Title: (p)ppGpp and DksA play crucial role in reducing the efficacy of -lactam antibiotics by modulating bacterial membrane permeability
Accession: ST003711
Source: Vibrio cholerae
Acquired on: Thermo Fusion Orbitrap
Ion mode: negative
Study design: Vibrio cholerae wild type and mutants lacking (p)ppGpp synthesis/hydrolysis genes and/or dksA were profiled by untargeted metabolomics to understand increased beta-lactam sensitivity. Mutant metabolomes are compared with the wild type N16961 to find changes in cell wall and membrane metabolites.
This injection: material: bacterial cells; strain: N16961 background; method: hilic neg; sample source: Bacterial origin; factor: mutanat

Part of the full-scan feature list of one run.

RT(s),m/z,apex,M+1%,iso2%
1234,122.0358,4.7e3,-,-
1234,452.6437,4.3e3,-,-
1234,242.2208,4.3e3,-,-
1236,344.7913,2.6e4,-,-
1236,272.8381,2.0e4,-,-
1236,330.8148,1.4e4,-,-
1236,230.8454,1.3e4,-,-
1236,312.7915,1.1e4,-,-
1236,392.7971,9.1e3,-,-
1236,288.8041,7.6e3,-,-
1236,482.7610,7.5e3,-,-
1236,372.7943,6.8e3,-,-
1236,368.7524,6.1e3,-,-
1236,118.9181,5.6e3,-,-
1236,558.6905,5.1e3,-,-
1238,426.7939,9.2e3,-,-
1238,520.6777,6.4e3,-,-
1238,214.8713,5.5e3,-,-
1238,298.1565,5.1e3,-,-
1238,416.8412,4.5e3,-,-
1238,534.6462,4.3e3,-,-
1240,136.9967,6.4e3,-,-
1240,576.6577,4.8e3,-,-
1241,134.9255,4.1e4,-,-
1241,230.8403,2.0e4,-,-
1241,232.8374,1.3e4,-,-
1241,458.7998,7.3e3,-,-
1241,312.8488,7.1e3,-,-
1241,100.9645,4.7e3,-,-
1241,582.7354,4.3e3,-,-
1243,420.7213,1.7e4,-,-
1243,274.8355,9.1e3,-,-
1243,446.7636,6.2e3,-,-
1243,121.0391,5.7e3,-,-
1243,306.7755,5.1e3,-,-
1245,346.7706,1.1e4,-,-
1245,444.7477,7.3e3,-,-
1245,92.9327,7.2e3,-,-
1245,566.7043,5.6e3,-,-
1245,398.7315,4.3e3,-,-
1247,246.8143,4.1e4,-,-
1247,482.7035,8.4e3,-,-
1247,376.7134,8.2e3,-,-
1247,133.9496,5.0e3,-,-
1247,88.0038,4.8e3,-,-
1247,102.0640,4.7e3,-,-
1247,332.8122,4.5e3,-,-
1247,159.1025,4.4e3,-,-
1248,328.8174,1.5e4,-,-
1248,444.7658,1.5e4,-,-
1248,286.8068,1.1e4,-,-
1248,212.9573,8.6e3,-,-
1248,516.7010,7.9e3,-,-
1248,436.7527,7.8e3,-,-
1248,406.7446,6.0e3,-,-
1248,420.7787,5.5e3,-,-
1250,228.8481,3.6e4,-,-
1250,346.7887,2.2e4,-,-
1250,304.7782,1.5e4,-,-
1250,402.7495,7.9e3,-,-
1250,108.0214,7.3e3,-,-
1250,616.6756,5.6e3,-,-
1252,558.6337,7.1e3,-,-
1254,136.9225,1.4e4,-,-
1254,434.7553,7.2e3,-,-
1254,474.6905,6.3e3,-,-
1254,113.0606,5.5e3,-,-
1254,116.9782,5.4e3,-,-
1254,174.9924,5.1e3,-,-
1256,518.6982,1.0e4,-,-
1256,460.7139,6.2e3,-,-
1256,556.6363,5.5e3,-,-
1256,600.7018,5.0e3,-,-
1256,574.6625,4.9e3,-,-
1257,386.7240,8.9e3,-,-
1257,460.6566,7.2e3,-,-
1257,502.7245,7.1e3,-,-
1257,542.6599,6.6e3,-,-
1257,458.7165,5.5e3,-,-
1257,97.0405,4.7e3,-,-
1259,90.9357,1.9e4,-,-
1259,418.7814,6.7e3,-,-
1261,250.8091,9.8e3,-,-
1261,375.2485,4.4e3,-,-
1261,594.6110,4.3e3,-,-
1263,324.7415,1.5e4,-,-
1263,348.7680,1.1e4,-,-
1263,404.7471,9.7e3,-,-
1263,326.7392,4.7e3,-,-
1264,302.7807,1.9e4,-,-
1264,306.7702,1.6e4,-,-
1264,422.7188,9.4e3,-,-
1264,74.9617,6.1e3,-,-
1264,360.7394,5.9e3,-,-
1264,550.6194,5.3e3,-,-
1264,243.0063,4.7e3,-,-
1264,684.4513,4.5e3,-,-
1266,494.6538,1.3e4,-,-
1266,500.7275,5.8e3,-,-
1266,534.5893,5.1e3,-,-
1266,518.6150,5.0e3,-,-
1268,248.8114,3.0e4,-,-
1268,492.6566,7.6e3,-,-
1268,496.6333,6.0e3,-,-
1268,298.1565,5.5e3,-,-
1268,498.6307,4.4e3,-,-
1270,418.7240,1.6e4,-,-
1271,444.6826,5.6e3,-,-
1271,347.7659,4.8e3,-,-
1273,308.7675,7.1e3,-,-
1273,436.6694,6.0e3,-,-
1273,113.0242,5.3e3,-,-
1275,157.1233,4.1e4,-,-
1275,117.9546,1.0e4,-,-
1275,382.7000,6.3e3,-,-
1275,572.5815,5.4e3,-,-
1275,420.7033,4.3e3,-,-
1277,94.9249,4.0e4,-,-
1277,322.7441,3.1e4,-,-
1277,496.6513,9.8e3,-,-
1277,380.7087,5.3e3,-,-
1277,692.5224,4.4e3,-,-
1277,494.6361,4.3e3,-,-
1279,161.9445,1.4e4,-,-
1279,478.6797,9.2e3,-,-
1279,592.6311,7.2e3,-,-
1279,154.0369,5.6e3,-,-
1279,110.0246,4.7e3,-,-
1279,145.1123,4.4e3,-,-
1280,320.8042,7.4e3,-,-
1280,458.6591,5.3e3,-,-
1282,396.6767,2.0e4,-,-
1282,666.4808,7.4e3,-,-
1282,592.5480,4.7e3,-,-
1282,140.0238,4.5e3,-,-
1282,291.0276,4.4e3,-,-
1284,169.8769,8.5e3,-,-
1284,668.4778,7.2e3,-,-
1284,310.9346,5.2e3,-,-
1284,630.5219,4.6e3,-,-
1286,320.7469,2.8e4,-,-
1286,394.6795,1.4e4,-,-
1286,378.7110,9.0e3,-,-
1286,362.7368,5.7e3,-,-
1286,406.7446,5.3e3,-,-
1286,341.7500,4.6e3,-,-
1287,328.9006,4.9e3,-,-
1289,450.6459,5.4e3,-,-
1289,566.5894,5.3e3,-,-
1289,510.6019,4.8e3,-,-
1289,512.5991,4.2e3,-,-
1291,304.7729,1.5e4,-,-
1291,118.9181,5.7e3,-,-
1291,246.8716,5.6e3,-,-
1291,80.9166,4.8e3,-,-
1291,550.6191,4.3e3,-,-
1293,456.6325,9.7e3,-,-
1293,376.6843,6.2e3,-,-
1293,134.8647,5.7e3,-,-
1293,452.6378,5.6e3,-,-
1293,534.6464,5.2e3,-,-
1293,470.6667,5.1e3,-,-
1293,570.5671,4.3e3,-,-
1294,127.0011,4.2e4,-,-
1294,169.8771,6.9e3,-,-
1294,100.9645,6.1e3,-,-
1294,646.4965,5.4e3,-,-
1296,394.7368,5.7e3,-,-
1298,280.8876,8.1e3,-,-
1298,452.6437,6.6e3,-,-
1300,570.5839,9.0e3,-,-
1300,108.0215,8.1e3,-,-
1300,670.5215,5.5e3,-,-
1300,478.5651,4.2e3,-,-
1302,552.6131,8.0e3,-,-
1302,498.6485,6.0e3,-,-
1302,243.0063,5.5e3,-,-
1302,194.9058,4.9e3,-,-
1302,120.0565,4.7e3,-,-
1303,398.6741,1.3e4,-,-
1303,454.6349,1.0e4,-,-
1305,736.3919,5.1e3,-,-
1307,472.6066,1.6e4,-,-
1307,468.6121,1.1e4,-,-
1307,400.6716,5.1e3,-,-
1307,770.3341,4.6e3,-,-
1307,276.8644,4.6e3,-,-
1307,486.6406,4.3e3,-,-
1309,480.6771,6.5e3,-,-
1309,326.7392,5.0e3,-,-
1309,546.5968,4.7e3,-,-
1310,326.1109,5.0e3,-,-
1312,554.6103,6.8e3,-,-
1312,590.5217,4.6e3,-,-
1312,344.9313,4.3e3,-,-
1314,154.9473,5.6e3,-,-
1314,594.4873,5.3e3,-,-
1314,592.6314,4.6e3,-,-
1316,544.5993,4.3e3,-,-
1316,412.6216,4.3e3,-,-
1318,450.6170,6.3e3,-,-
1318,768.3373,5.7e3,-,-
1318,378.7053,5.7e3,-,-
1318,267.2332,4.7e3,-,-
1318,435.2698,4.3e3,-,-
1319,118.9306,4.0e4,-,-
1319,538.5257,1.1e4,-,-
1319,142.0508,5.9e3,-,-
1319,588.5252,5.4e3,-,-
1319,542.5448,4.6e3,-,-
1319,136.9910,4.4e3,-,-
1321,242.2208,5.2e3,-,-
1321,458.6302,5.1e3,-,-
1321,232.9790,4.3e3,-,-
1323,532.5626,5.9e3,-,-
1323,193.8156,4.9e3,-,-
1325,169.8769,5.8e3,-,-
1325,78.9187,4.6e3,-,-
1325,504.6542,4.5e3,-,-
1326,354.8202,6.8e3,-,-
1326,157.0519,5.2e3,-,-
1326,332.7731,5.1e3,-,-
1332,746.3461,4.8e3,-,-
1332,215.0099,4.5e3,-,-
1333,199.8050,3.6e4,-,-
1333,380.8803,6.1e3,-,-
1333,646.4968,5.0e3,-,-
1333,171.0672,4.3e3,-,-
1333,370.9913,4.3e3,-,-
1335,330.7757,7.1e3,-,-
1335,674.4392,5.3e3,-,-
1335,238.9941,4.3e3,-,-
1337,435.2699,5.5e3,-,-
1341,154.9472,4.9e3,-,-
1341,200.1737,4.8e3,-,-
1341,504.6830,4.7e3,-,-
1342,160.8419,3.2e4,-,-
1342,201.8021,8.7e3,-,-
1342,306.8535,5.1e3,-,-
1344,161.0454,5.0e3,-,-
1344,99.0072,4.7e3,-,-
1344,134.9444,4.4e3,-,-
1344,340.8620,4.3e3,-,-
1348,352.7942,5.0e3,-,-
1349,370.9914,4.7e3,-,-
1351,828.2942,4.8e3,-,-
1353,219.1755,4.8e3,-,-
1353,274.8719,4.4e3,-,-
1358,581.5139,4.5e3,-,-
1362,119.9468,3.9e4,-,-
1367,164.0208,5.2e3,-,-
1374,160.8419,4.3e4,-,-
